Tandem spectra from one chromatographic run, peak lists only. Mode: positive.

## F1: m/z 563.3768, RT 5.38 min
mz=133.0918 int=15
mz=159.0816 int=14
mz=162.1044 int=12
mz=170.0789 int=13
mz=312.9357 int=14
mz=407.0102 int=11
mz=437.2321 int=13
mz=470.2503 int=16
mz=508.2904 int=11
mz=563.3809 int=100

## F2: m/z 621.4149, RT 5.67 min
mz=118.0922 int=14
mz=175.1527 int=13
mz=197.0099 int=15
mz=354.9727 int=11
mz=405.0062 int=13
mz=405.9789 int=14
mz=462.0685 int=14
mz=500.9298 int=12
mz=596.3215 int=12
mz=621.4194 int=100

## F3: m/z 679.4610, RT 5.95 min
mz=176.9547 int=21
mz=223.1623 int=13
mz=391.3154 int=13
mz=394.0784 int=13
mz=409.2510 int=22
mz=503.0870 int=13
mz=514.1286 int=14
mz=658.3208 int=14
mz=666.1093 int=13
mz=679.4595 int=100

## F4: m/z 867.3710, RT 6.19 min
mz=189.1086 int=4
mz=335.1917 int=3
mz=438.1965 int=4
mz=453.1669 int=100
mz=453.2438 int=4
mz=454.1675 int=26
mz=455.1684 int=11
mz=456.1667 int=4
mz=613.4338 int=3
mz=696.2368 int=4

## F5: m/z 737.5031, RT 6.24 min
mz=117.0946 int=13
mz=197.1278 int=15
mz=297.1986 int=13
mz=437.1960 int=59
mz=438.1955 int=14
mz=488.1694 int=14
mz=638.0627 int=13
mz=662.0208 int=13
mz=697.2399 int=15
mz=737.5057 int=100

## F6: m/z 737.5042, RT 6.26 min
mz=109.0323 int=16
mz=110.0810 int=15
mz=185.0822 int=14
mz=350.2785 int=13
mz=372.9680 int=13
mz=410.2817 int=13
mz=437.1929 int=16
mz=542.1630 int=13
mz=581.0978 int=16
mz=737.5040 int=100

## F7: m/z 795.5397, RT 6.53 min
mz=115.0790 int=13
mz=184.0851 int=10
mz=233.1692 int=11
mz=373.1280 int=11
mz=389.1604 int=11
mz=407.2591 int=11
mz=446.7092 int=10
mz=620.9990 int=11
mz=711.0159 int=15
mz=795.5431 int=100

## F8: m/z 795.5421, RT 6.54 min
mz=113.9643 int=10
mz=135.0018 int=9
mz=175.1335 int=10
mz=296.2153 int=10
mz=351.2491 int=10
mz=394.2617 int=15
mz=473.2025 int=11
mz=599.1170 int=10
mz=637.5695 int=9
mz=795.5441 int=100

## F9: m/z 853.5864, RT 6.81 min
mz=175.0742 int=10
mz=195.0426 int=10
mz=233.1755 int=10
mz=306.2758 int=12
mz=313.2660 int=10
mz=347.1299 int=10
mz=460.2425 int=12
mz=496.3340 int=11
mz=518.3196 int=25
mz=853.5770 int=100

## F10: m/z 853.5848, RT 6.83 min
mz=104.1080 int=26
mz=115.0707 int=13
mz=164.9260 int=13
mz=293.2264 int=13
mz=371.1893 int=13
mz=429.0886 int=16
mz=518.3195 int=46
mz=654.3489 int=16
mz=660.2556 int=13
mz=853.5825 int=100

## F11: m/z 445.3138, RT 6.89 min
mz=145.1019 int=11
mz=212.1249 int=11
mz=222.0413 int=13
mz=227.2072 int=14
mz=240.0370 int=12
mz=302.8313 int=13
mz=335.1468 int=13
mz=419.1668 int=13
mz=422.4739 int=16
mz=445.3128 int=100

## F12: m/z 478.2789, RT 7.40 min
mz=149.0237 int=9
mz=155.0099 int=19
mz=285.2777 int=8
mz=310.3075 int=31
mz=318.0513 int=8
mz=324.3249 int=8
mz=341.3023 int=100
mz=355.2692 int=10
mz=435.2965 int=9
mz=478.2776 int=23

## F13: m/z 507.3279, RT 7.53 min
mz=210.1144 int=16
mz=236.9576 int=14
mz=239.1597 int=12
mz=241.1220 int=11
mz=259.0181 int=17
mz=367.3228 int=24
mz=368.3228 int=17
mz=396.9900 int=15
mz=449.1749 int=13
mz=507.3283 int=100

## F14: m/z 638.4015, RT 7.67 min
mz=77.9307 int=8
mz=153.0597 int=8
mz=166.1817 int=9
mz=184.0737 int=100
mz=341.3040 int=15
mz=347.2284 int=10
mz=464.3375 int=8
mz=471.1689 int=8
mz=635.4240 int=14
mz=638.4047 int=15

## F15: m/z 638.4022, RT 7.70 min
mz=65.9615 int=7
mz=113.9666 int=7
mz=184.0750 int=100
mz=199.0524 int=9
mz=307.0139 int=8
mz=334.7864 int=8
mz=347.2281 int=9
mz=371.2608 int=9
mz=394.2305 int=8
mz=636.3359 int=9

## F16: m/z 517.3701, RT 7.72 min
mz=123.0227 int=13
mz=175.1320 int=15
mz=269.0177 int=13
mz=277.1874 int=13
mz=293.1672 int=13
mz=323.2663 int=15
mz=389.2533 int=23
mz=390.2473 int=27
mz=457.2068 int=15
mz=517.3708 int=100

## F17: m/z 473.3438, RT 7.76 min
mz=189.0455 int=11
mz=196.9961 int=10
mz=252.1537 int=9
mz=277.9025 int=14
mz=279.1565 int=9
mz=281.1795 int=10
mz=297.7635 int=10
mz=362.9385 int=12
mz=401.1713 int=10
mz=473.3423 int=100

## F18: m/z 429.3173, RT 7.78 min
mz=149.0635 int=4
mz=184.0714 int=5
mz=185.0788 int=4
mz=189.1110 int=5
mz=230.2340 int=5
mz=316.1042 int=4
mz=324.3246 int=4
mz=327.0761 int=4
mz=369.2177 int=4
mz=429.3177 int=100

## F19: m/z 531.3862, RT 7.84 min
mz=89.0064 int=16
mz=115.0749 int=15
mz=132.0573 int=13
mz=141.0574 int=16
mz=147.1178 int=13
mz=203.0776 int=16
mz=284.2886 int=13
mz=385.1960 int=14
mz=415.2648 int=16
mz=531.3856 int=100

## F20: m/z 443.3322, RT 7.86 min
mz=79.0579 int=19
mz=142.9502 int=13
mz=142.9977 int=12
mz=165.0864 int=13
mz=175.0791 int=13
mz=187.0833 int=14
mz=195.1290 int=13
mz=216.8793 int=13
mz=397.2325 int=12
mz=443.3361 int=100

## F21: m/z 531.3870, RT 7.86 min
mz=105.0080 int=10
mz=110.0600 int=11
mz=143.0155 int=10
mz=149.0628 int=14
mz=164.9286 int=18
mz=221.1389 int=13
mz=269.1389 int=11
mz=352.1894 int=11
mz=365.1849 int=10
mz=531.3875 int=100

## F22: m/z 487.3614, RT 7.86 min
mz=155.0214 int=8
mz=161.8971 int=8
mz=217.0989 int=9
mz=255.0541 int=7
mz=256.1982 int=8
mz=312.1768 int=7
mz=326.1109 int=8
mz=400.2771 int=8
mz=456.0989 int=7
mz=487.3612 int=100

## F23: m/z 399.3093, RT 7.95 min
mz=133.1011 int=8
mz=142.9526 int=10
mz=157.1097 int=8
mz=171.0474 int=12
mz=219.0246 int=9
mz=254.1534 int=7
mz=260.2455 int=10
mz=297.2982 int=8
mz=363.0533 int=9
mz=399.3083 int=100

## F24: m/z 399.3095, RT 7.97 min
mz=110.1078 int=13
mz=183.1183 int=13
mz=272.0093 int=13
mz=296.2428 int=14
mz=296.2876 int=20
mz=353.3612 int=15
mz=369.2450 int=12
mz=379.3103 int=14
mz=379.3864 int=11
mz=399.3052 int=100

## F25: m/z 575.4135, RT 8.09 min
mz=89.0590 int=11
mz=99.0849 int=10
mz=165.1585 int=11
mz=308.1405 int=14
mz=333.1921 int=11
mz=344.1814 int=10
mz=405.2440 int=10
mz=461.2291 int=10
mz=529.2391 int=11
mz=575.4106 int=100

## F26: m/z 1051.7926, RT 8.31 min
mz=369.2568 int=16
mz=386.3414 int=9
mz=493.0302 int=11
mz=534.3038 int=9
mz=537.3408 int=8
mz=537.3981 int=100
mz=538.3977 int=38
mz=539.4039 int=11
mz=540.3960 int=8
mz=541.4127 int=9

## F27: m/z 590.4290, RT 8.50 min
mz=108.0852 int=100
mz=137.1073 int=30
mz=204.1498 int=60
mz=292.1652 int=30
mz=418.2747 int=34
mz=440.9267 int=30
mz=512.4128 int=35
mz=587.3562 int=31
mz=588.3663 int=40
mz=590.4322 int=38

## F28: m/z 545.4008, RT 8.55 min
mz=116.0558 int=10
mz=121.1057 int=9
mz=123.0384 int=9
mz=172.0940 int=8
mz=211.0494 int=8
mz=238.1161 int=10
mz=263.1975 int=7
mz=447.2735 int=11
mz=542.4865 int=8
mz=545.4019 int=100

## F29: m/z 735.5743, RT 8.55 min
mz=184.0741 int=33
mz=185.0704 int=7
mz=205.8747 int=8
mz=293.8531 int=7
mz=378.2985 int=9
mz=379.2811 int=100
mz=380.1811 int=7
mz=380.2837 int=32
mz=381.1994 int=7
mz=381.2876 int=11

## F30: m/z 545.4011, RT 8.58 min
mz=119.0991 int=14
mz=124.9373 int=14
mz=135.0874 int=15
mz=242.2996 int=15
mz=284.2582 int=14
mz=306.1750 int=14
mz=321.2502 int=17
mz=323.1901 int=25
mz=423.7576 int=18
mz=545.4025 int=100

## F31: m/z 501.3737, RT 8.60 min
mz=135.1171 int=7
mz=137.1093 int=8
mz=169.0533 int=6
mz=169.0844 int=6
mz=198.0688 int=6
mz=288.1755 int=8
mz=311.2141 int=6
mz=389.3036 int=6
mz=446.4945 int=7
mz=501.3742 int=100

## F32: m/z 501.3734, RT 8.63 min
mz=123.0447 int=12
mz=142.9446 int=11
mz=151.0774 int=10
mz=178.0614 int=10
mz=184.9518 int=10
mz=197.0798 int=13
mz=271.1457 int=10
mz=333.2419 int=10
mz=379.2853 int=10
mz=501.3715 int=100

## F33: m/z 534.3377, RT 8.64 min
mz=139.0717 int=16
mz=143.0175 int=11
mz=147.0791 int=8
mz=223.1147 int=7
mz=339.1652 int=8
mz=422.2142 int=39
mz=423.2155 int=18
mz=478.2818 int=10
mz=531.3978 int=10
mz=534.3373 int=100

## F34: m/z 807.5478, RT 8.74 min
mz=184.0740 int=100
mz=184.1124 int=18
mz=185.0783 int=15
mz=242.8416 int=14
mz=283.2539 int=17
mz=315.2327 int=17
mz=445.1822 int=18
mz=506.3473 int=14
mz=694.4815 int=18
mz=807.5486 int=35

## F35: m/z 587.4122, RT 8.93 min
mz=179.1054 int=15
mz=244.1297 int=15
mz=280.1526 int=16
mz=305.2675 int=15
mz=356.1878 int=18
mz=418.2225 int=20
mz=421.2550 int=68
mz=584.5801 int=15
mz=585.3798 int=22
mz=587.4127 int=100

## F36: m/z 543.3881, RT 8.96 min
mz=87.0463 int=24
mz=93.0805 int=14
mz=128.9554 int=12
mz=134.0269 int=15
mz=198.9321 int=13
mz=206.1372 int=14
mz=239.0894 int=12
mz=302.3300 int=13
mz=464.2263 int=13
mz=543.3854 int=100

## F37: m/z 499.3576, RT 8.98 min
mz=157.0348 int=10
mz=188.1069 int=10
mz=197.1863 int=11
mz=219.1332 int=10
mz=234.1481 int=10
mz=335.2162 int=32
mz=336.2235 int=16
mz=442.2929 int=13
mz=457.2797 int=12
mz=499.3586 int=100

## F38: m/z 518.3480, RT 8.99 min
mz=185.0550 int=17
mz=247.9860 int=18
mz=254.3084 int=19
mz=317.1166 int=19
mz=321.1792 int=17
mz=419.2564 int=20
mz=503.3458 int=16
mz=515.3917 int=100
mz=516.3431 int=18
mz=516.3911 int=41

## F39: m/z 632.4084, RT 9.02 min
mz=269.1060 int=15
mz=301.2094 int=14
mz=460.2662 int=23
mz=506.3524 int=12
mz=521.2859 int=14
mz=554.3952 int=13
mz=572.3969 int=25
mz=575.3561 int=14
mz=629.4090 int=12
mz=632.4144 int=100

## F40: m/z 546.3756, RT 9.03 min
mz=207.0371 int=17
mz=322.1302 int=22
mz=377.1921 int=19
mz=416.2497 int=16
mz=434.2534 int=56
mz=436.2614 int=18
mz=437.2124 int=30
mz=492.2843 int=16
mz=543.2933 int=18
mz=546.3782 int=100

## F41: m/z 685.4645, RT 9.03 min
mz=120.0818 int=14
mz=301.2116 int=16
mz=321.1649 int=12
mz=336.2275 int=14
mz=374.2363 int=12
mz=465.2159 int=13
mz=607.4286 int=19
mz=628.3657 int=12
mz=683.4396 int=17
mz=685.4637 int=100

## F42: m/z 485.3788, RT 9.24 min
mz=95.0893 int=12
mz=97.1042 int=14
mz=273.0892 int=14
mz=309.1668 int=12
mz=381.1815 int=13
mz=388.3091 int=14
mz=408.1418 int=15
mz=469.1774 int=13
mz=483.3791 int=12
mz=485.3814 int=100

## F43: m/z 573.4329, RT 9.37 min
mz=81.0982 int=13
mz=86.0994 int=13
mz=120.0143 int=12
mz=121.0728 int=13
mz=179.0765 int=12
mz=186.0732 int=11
mz=197.0915 int=11
mz=241.0329 int=13
mz=389.1911 int=14
mz=573.4328 int=100

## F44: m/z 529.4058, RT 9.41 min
mz=167.0744 int=8
mz=177.1157 int=9
mz=185.0806 int=15
mz=186.0843 int=13
mz=229.1466 int=13
mz=339.2747 int=9
mz=369.2102 int=9
mz=371.2374 int=9
mz=413.3018 int=10
mz=529.4051 int=100

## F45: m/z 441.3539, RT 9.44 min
mz=95.0854 int=11
mz=131.9657 int=8
mz=177.1793 int=8
mz=182.8869 int=9
mz=184.8979 int=9
mz=221.1562 int=10
mz=329.1884 int=10
mz=344.8078 int=10
mz=399.2429 int=8
mz=441.3539 int=100

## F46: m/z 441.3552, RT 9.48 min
mz=87.0426 int=12
mz=95.0817 int=12
mz=133.1011 int=14
mz=136.0875 int=15
mz=183.0632 int=14
mz=211.0292 int=14
mz=222.9992 int=12
mz=394.3336 int=17
mz=421.0250 int=14
mz=441.3547 int=100

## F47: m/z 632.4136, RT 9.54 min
mz=266.1400 int=15
mz=288.1262 int=14
mz=293.1728 int=14
mz=294.1789 int=15
mz=308.1522 int=20
mz=309.1476 int=15
mz=460.2665 int=12
mz=572.3937 int=42
mz=630.3989 int=15
mz=632.4155 int=100

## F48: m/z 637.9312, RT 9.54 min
mz=87.0453 int=60
mz=113.0815 int=47
mz=140.0960 int=44
mz=203.1275 int=100
mz=341.1949 int=53
mz=442.2836 int=64
mz=554.4058 int=46
mz=634.4218 int=90
mz=635.3832 int=51
mz=636.3873 int=93

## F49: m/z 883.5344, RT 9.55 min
mz=184.0710 int=15
mz=185.0741 int=22
mz=229.9786 int=13
mz=318.1729 int=13
mz=420.3445 int=13
mz=472.2378 int=17
mz=551.3484 int=28
mz=558.3619 int=13
mz=881.6404 int=15
mz=883.5313 int=100

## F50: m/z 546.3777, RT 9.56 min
mz=183.0623 int=13
mz=185.0784 int=9
mz=434.2452 int=31
mz=434.2917 int=9
mz=435.2566 int=9
mz=489.3284 int=11
mz=543.4277 int=13
mz=544.3560 int=15
mz=544.4180 int=14
mz=546.3731 int=100

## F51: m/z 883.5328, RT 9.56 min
mz=184.0707 int=38
mz=551.3564 int=16
mz=552.3604 int=17
mz=681.4418 int=12
mz=697.2819 int=12
mz=697.5004 int=16
mz=750.4053 int=11
mz=880.5886 int=12
mz=881.6011 int=14
mz=883.5319 int=100

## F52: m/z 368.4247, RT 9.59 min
mz=133.0804 int=14
mz=145.1546 int=10
mz=146.0997 int=11
mz=163.1159 int=11
mz=273.7928 int=11
mz=324.3273 int=40
mz=324.3864 int=13
mz=326.3329 int=10
mz=349.3263 int=10
mz=368.4204 int=100

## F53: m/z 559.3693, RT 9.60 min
mz=82.9452 int=16
mz=99.0809 int=14
mz=101.9787 int=13
mz=169.0487 int=30
mz=177.1178 int=15
mz=197.0815 int=30
mz=223.0580 int=23
mz=241.0709 int=82
mz=242.0752 int=22
mz=559.3748 int=100

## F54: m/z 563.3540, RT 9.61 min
mz=151.0741 int=31
mz=184.8934 int=20
mz=197.0801 int=41
mz=283.2873 int=20
mz=391.2100 int=20
mz=452.2393 int=21
mz=503.3311 int=39
mz=505.3620 int=22
mz=561.3311 int=24
mz=563.3531 int=100

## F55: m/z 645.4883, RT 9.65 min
mz=87.0444 int=55
mz=207.1342 int=50
mz=239.0708 int=50
mz=249.0764 int=72
mz=262.1502 int=86
mz=267.0840 int=68
mz=479.2503 int=62
mz=535.2878 int=70
mz=586.4019 int=100
mz=641.7379 int=52

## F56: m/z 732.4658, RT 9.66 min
mz=87.0481 int=7
mz=184.0737 int=100
mz=185.0777 int=9
mz=260.1627 int=8
mz=306.1707 int=10
mz=324.1806 int=8
mz=672.4414 int=10
mz=673.4487 int=6
mz=728.9995 int=11
mz=732.4686 int=64

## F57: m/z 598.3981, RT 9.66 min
mz=87.0444 int=10
mz=144.0798 int=10
mz=157.1219 int=17
mz=166.0888 int=12
mz=175.1216 int=10
mz=288.1526 int=10
mz=332.2235 int=10
mz=377.2113 int=15
mz=432.1796 int=11
mz=598.3950 int=100

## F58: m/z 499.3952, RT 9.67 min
mz=158.9637 int=8
mz=201.1671 int=11
mz=256.1407 int=8
mz=365.1996 int=10
mz=398.2429 int=8
mz=423.3568 int=8
mz=431.3205 int=10
mz=457.2909 int=9
mz=464.2816 int=9
mz=499.3969 int=100

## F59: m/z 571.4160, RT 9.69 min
mz=89.0598 int=10
mz=95.0854 int=10
mz=102.0669 int=11
mz=123.0359 int=9
mz=181.0448 int=10
mz=219.1770 int=10
mz=223.1175 int=12
mz=225.1063 int=10
mz=287.1510 int=9
mz=571.4158 int=100

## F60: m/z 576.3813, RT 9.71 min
mz=101.0674 int=12
mz=109.1028 int=14
mz=115.0750 int=13
mz=144.0769 int=20
mz=177.1293 int=14
mz=188.1037 int=16
mz=466.2619 int=15
mz=517.3566 int=12
mz=535.4078 int=13
mz=576.3845 int=100

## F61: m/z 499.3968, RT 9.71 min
mz=185.1956 int=13
mz=199.1620 int=12
mz=223.1416 int=17
mz=235.1347 int=12
mz=281.0935 int=24
mz=282.0909 int=15
mz=319.1589 int=13
mz=461.3952 int=14
mz=497.1215 int=14
mz=499.3952 int=100

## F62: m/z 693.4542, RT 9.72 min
mz=97.1070 int=8
mz=211.0967 int=6
mz=437.2159 int=8
mz=483.3705 int=7
mz=505.3460 int=12
mz=506.3584 int=6
mz=690.5018 int=9
mz=691.4412 int=10
mz=691.5155 int=24
mz=693.4538 int=100

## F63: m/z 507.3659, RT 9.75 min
mz=95.0897 int=16
mz=133.0872 int=12
mz=135.0806 int=14
mz=195.0956 int=14
mz=218.1134 int=12
mz=323.2238 int=13
mz=332.1621 int=13
mz=489.3735 int=18
mz=505.3565 int=19
mz=507.3641 int=100

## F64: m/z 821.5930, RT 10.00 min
mz=184.0724 int=65
mz=340.9538 int=11
mz=360.3171 int=14
mz=431.3404 int=17
mz=482.2853 int=11
mz=486.3455 int=19
mz=617.5094 int=11
mz=686.4550 int=11
mz=818.5033 int=11
mz=821.5928 int=100

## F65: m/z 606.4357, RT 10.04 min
mz=190.1235 int=31
mz=217.1233 int=30
mz=258.1491 int=79
mz=276.1599 int=100
mz=277.1635 int=29
mz=322.1660 int=58
mz=323.1645 int=25
mz=336.1829 int=39
mz=434.2894 int=53
mz=606.4339 int=35

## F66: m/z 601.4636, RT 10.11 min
mz=146.0420 int=6
mz=184.8865 int=5
mz=199.1619 int=5
mz=281.1067 int=5
mz=311.2009 int=5
mz=377.1945 int=6
mz=406.1603 int=6
mz=509.5324 int=5
mz=599.2960 int=5
mz=601.4637 int=100

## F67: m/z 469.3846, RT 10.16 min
mz=162.9102 int=5
mz=175.0111 int=6
mz=177.0101 int=5
mz=219.0234 int=6
mz=301.1557 int=6
mz=326.3151 int=6
mz=408.1256 int=6
mz=431.3205 int=5
mz=467.8090 int=6
mz=469.3874 int=100

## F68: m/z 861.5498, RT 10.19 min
mz=415.1738 int=95
mz=416.1783 int=37
mz=471.2393 int=100
mz=472.2415 int=40
mz=527.3010 int=77
mz=528.3027 int=42
mz=563.2261 int=28
mz=581.2365 int=47
mz=693.3680 int=24
mz=861.5481 int=30

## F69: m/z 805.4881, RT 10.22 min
mz=184.0727 int=88
mz=415.1754 int=78
mz=416.1780 int=23
mz=471.2350 int=100
mz=472.2433 int=19
mz=527.3018 int=58
mz=528.3008 int=26
mz=563.2263 int=21
mz=619.3001 int=42
mz=731.4031 int=29

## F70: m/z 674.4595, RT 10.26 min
mz=125.0928 int=16
mz=224.0983 int=22
mz=294.1337 int=56
mz=335.2180 int=41
mz=336.2190 int=24
mz=391.2819 int=46
mz=421.2558 int=21
mz=614.4302 int=26
mz=671.4860 int=59
mz=674.4568 int=100

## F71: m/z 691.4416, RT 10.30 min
mz=251.0914 int=21
mz=308.1588 int=11
mz=576.3467 int=9
mz=576.3591 int=9
mz=577.3533 int=9
mz=628.4517 int=14
mz=632.4375 int=15
mz=688.4741 int=100
mz=689.4762 int=55
mz=691.4421 int=62

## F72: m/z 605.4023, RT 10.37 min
mz=210.1259 int=18
mz=225.0785 int=27
mz=233.1195 int=17
mz=279.1322 int=21
mz=297.1996 int=19
mz=493.2750 int=25
mz=596.2643 int=16
mz=602.4423 int=22
mz=603.4180 int=58
mz=605.4067 int=100

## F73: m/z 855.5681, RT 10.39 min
mz=181.9499 int=46
mz=397.2197 int=21
mz=433.2279 int=24
mz=433.3619 int=24
mz=516.3232 int=24
mz=688.4686 int=26
mz=688.4958 int=21
mz=689.4691 int=21
mz=853.5575 int=35
mz=855.5750 int=100

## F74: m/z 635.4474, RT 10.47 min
mz=313.2308 int=15
mz=324.3501 int=13
mz=347.1965 int=14
mz=386.2432 int=18
mz=441.2895 int=15
mz=521.3071 int=22
mz=538.5897 int=19
mz=633.1704 int=14
mz=633.4305 int=44
mz=635.4447 int=100

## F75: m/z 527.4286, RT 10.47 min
mz=89.0044 int=15
mz=188.9009 int=14
mz=312.1728 int=15
mz=329.2264 int=16
mz=357.1415 int=18
mz=416.4806 int=15
mz=524.5909 int=15
mz=525.3580 int=15
mz=525.4139 int=19
mz=527.4265 int=100

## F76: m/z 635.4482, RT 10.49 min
mz=83.0539 int=11
mz=283.3344 int=10
mz=310.3139 int=17
mz=521.3076 int=12
mz=522.3088 int=11
mz=523.3220 int=12
mz=632.5189 int=10
mz=633.1516 int=11
mz=633.4342 int=73
mz=635.4459 int=100

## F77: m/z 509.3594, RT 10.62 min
mz=80.9495 int=21
mz=133.0870 int=18
mz=283.2601 int=19
mz=309.1384 int=17
mz=346.2450 int=20
mz=369.2791 int=22
mz=371.1555 int=16
mz=408.7881 int=17
mz=483.2748 int=19
mz=509.3608 int=100

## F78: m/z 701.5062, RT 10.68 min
mz=215.1646 int=12
mz=224.1612 int=10
mz=459.3109 int=9
mz=460.3268 int=11
mz=589.3799 int=28
mz=590.3922 int=12
mz=647.4812 int=12
mz=698.4662 int=9
mz=698.9464 int=12
mz=701.5074 int=100

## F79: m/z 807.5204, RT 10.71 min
mz=137.1070 int=18
mz=147.0476 int=18
mz=184.0755 int=85
mz=258.1580 int=17
mz=311.1126 int=21
mz=327.1410 int=18
mz=605.3314 int=17
mz=716.0443 int=17
mz=805.5188 int=37
mz=807.5251 int=100

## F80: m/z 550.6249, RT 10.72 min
mz=81.0693 int=13
mz=155.0083 int=13
mz=243.1292 int=13
mz=342.8208 int=13
mz=355.1903 int=12
mz=363.1718 int=17
mz=413.2976 int=13
mz=489.0206 int=13
mz=497.2771 int=15
mz=550.6232 int=100

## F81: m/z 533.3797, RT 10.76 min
mz=255.2276 int=18
mz=282.2790 int=100
mz=310.1767 int=18
mz=381.7969 int=21
mz=459.3377 int=20
mz=499.4137 int=18
mz=530.3256 int=18
mz=531.3044 int=19
mz=531.3741 int=23
mz=533.3786 int=47

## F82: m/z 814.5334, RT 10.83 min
mz=87.0465 int=37
mz=140.9040 int=24
mz=203.1321 int=47
mz=452.2437 int=21
mz=645.5302 int=23
mz=646.5440 int=27
mz=650.6370 int=35
mz=656.6034 int=22
mz=812.0502 int=35
mz=814.5318 int=100

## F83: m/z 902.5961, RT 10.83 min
mz=80.9496 int=15
mz=123.1155 int=17
mz=325.8093 int=18
mz=406.1926 int=32
mz=591.3825 int=20
mz=603.5980 int=16
mz=622.6115 int=16
mz=794.5465 int=22
mz=900.5923 int=34
mz=902.5953 int=100

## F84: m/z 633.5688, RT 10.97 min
mz=151.1121 int=9
mz=178.1500 int=7
mz=202.1608 int=9
mz=353.2736 int=9
mz=366.2926 int=7
mz=521.4180 int=15
mz=522.4144 int=8
mz=523.4362 int=10
mz=631.5388 int=23
mz=633.5667 int=100

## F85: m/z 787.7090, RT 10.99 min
mz=162.9398 int=17
mz=184.1120 int=40
mz=185.1175 int=21
mz=211.1445 int=17
mz=407.8752 int=18
mz=649.6497 int=22
mz=727.6752 int=33
mz=785.6949 int=18
mz=785.7493 int=34
mz=787.7098 int=100

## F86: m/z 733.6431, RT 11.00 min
mz=157.1564 int=32
mz=184.1125 int=94
mz=184.1542 int=39
mz=200.1650 int=26
mz=206.1866 int=54
mz=232.7336 int=26
mz=730.6744 int=28
mz=731.6796 int=35
mz=731.7268 int=26
mz=733.6459 int=100

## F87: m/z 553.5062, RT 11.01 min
mz=90.0769 int=15
mz=166.1299 int=15
mz=263.2521 int=19
mz=264.2606 int=14
mz=313.2469 int=100
mz=314.2450 int=18
mz=371.2480 int=14
mz=550.7462 int=70
mz=551.7449 int=47
mz=553.5068 int=69

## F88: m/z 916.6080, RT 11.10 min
mz=184.0820 int=13
mz=200.1330 int=11
mz=226.9518 int=11
mz=313.1913 int=12
mz=378.1938 int=17
mz=857.5975 int=12
mz=912.6289 int=12
mz=913.6720 int=11
mz=914.5881 int=25
mz=916.6047 int=100

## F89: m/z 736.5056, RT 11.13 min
mz=184.0751 int=82
mz=239.0929 int=68
mz=622.3978 int=23
mz=623.3678 int=23
mz=733.4869 int=100
mz=733.5408 int=29
mz=733.9887 int=33
mz=734.5023 int=91
mz=734.9945 int=27
mz=736.5007 int=96

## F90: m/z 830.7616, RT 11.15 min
mz=145.1158 int=20
mz=184.1141 int=13
mz=233.2247 int=13
mz=259.9955 int=13
mz=283.3271 int=15
mz=287.3367 int=15
mz=827.8187 int=20
mz=828.7384 int=35
mz=828.9468 int=13
mz=830.7556 int=100

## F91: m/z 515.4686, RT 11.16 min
mz=95.0292 int=15
mz=124.1178 int=14
mz=135.1477 int=14
mz=175.9826 int=13
mz=184.9799 int=15
mz=237.2159 int=13
mz=256.3061 int=20
mz=473.3868 int=13
mz=512.4417 int=12
mz=515.4682 int=100

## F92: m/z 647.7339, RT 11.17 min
mz=190.2057 int=13
mz=193.1364 int=17
mz=211.1576 int=42
mz=229.1717 int=19
mz=286.2716 int=12
mz=304.2895 int=14
mz=322.3070 int=26
mz=535.5607 int=12
mz=587.6833 int=11
mz=647.7300 int=100

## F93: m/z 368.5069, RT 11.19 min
mz=131.1150 int=42
mz=163.0340 int=43
mz=172.2052 int=53
mz=182.9332 int=39
mz=202.0135 int=39
mz=256.3162 int=37
mz=257.2839 int=39
mz=310.2817 int=45
mz=324.3981 int=100
mz=326.3985 int=40

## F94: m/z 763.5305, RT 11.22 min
mz=99.0850 int=10
mz=184.0734 int=100
mz=185.0757 int=10
mz=192.0923 int=10
mz=226.9547 int=14
mz=271.1323 int=10
mz=755.2191 int=13
mz=760.5810 int=15
mz=761.6123 int=11
mz=763.5281 int=18

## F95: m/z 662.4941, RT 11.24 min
mz=223.8860 int=9
mz=351.2567 int=8
mz=373.2512 int=9
mz=386.0010 int=9
mz=439.1981 int=11
mz=550.3685 int=22
mz=551.4119 int=10
mz=567.7802 int=9
mz=601.4501 int=11
mz=662.4949 int=100

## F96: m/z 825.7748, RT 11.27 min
mz=334.2386 int=72
mz=335.2304 int=61
mz=350.2422 int=64
mz=352.2501 int=100
mz=464.3857 int=40
mz=477.4173 int=41
mz=768.7001 int=42
mz=821.7163 int=50
mz=823.7549 int=43
mz=825.7786 int=62

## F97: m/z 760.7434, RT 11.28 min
mz=175.1698 int=10
mz=184.1140 int=100
mz=185.1166 int=14
mz=239.1442 int=11
mz=320.2796 int=10
mz=365.9206 int=9
mz=487.4380 int=11
mz=615.6311 int=10
mz=758.7227 int=13
mz=760.7363 int=34

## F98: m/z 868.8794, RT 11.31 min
mz=117.1186 int=16
mz=132.1373 int=16
mz=215.1862 int=17
mz=259.1792 int=19
mz=284.8914 int=16
mz=341.2771 int=18
mz=342.2768 int=21
mz=730.6768 int=19
mz=866.7706 int=18
mz=868.8748 int=100

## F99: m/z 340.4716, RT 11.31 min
mz=96.1099 int=58
mz=109.1252 int=70
mz=125.1612 int=58
mz=161.0466 int=68
mz=211.1401 int=60
mz=222.1831 int=53
mz=281.2400 int=80
mz=296.3611 int=100
mz=311.2149 int=58
mz=338.3343 int=53

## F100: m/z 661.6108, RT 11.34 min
mz=125.1563 int=16
mz=196.9063 int=16
mz=355.4048 int=15
mz=371.2438 int=26
mz=464.4190 int=15
mz=477.4250 int=53
mz=495.4113 int=15
mz=507.4487 int=19
mz=552.4534 int=17
mz=661.6109 int=100

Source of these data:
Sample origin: Mus musculus
MS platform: maXis
Preparation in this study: Tissue and swab extracts in ethanol-water (9:1) or methanol-water (1:1) with sulfa drug internal standards; reverse phase C18 LC-MS, ESI positive, maXis impact HD QTOF.
Extract: ethanol-water (9:1)
Method: extraction ethanol-water (9:1); C18 positive ESI
Genotype: germ free
Sex: female
Health: healthy
Dataset: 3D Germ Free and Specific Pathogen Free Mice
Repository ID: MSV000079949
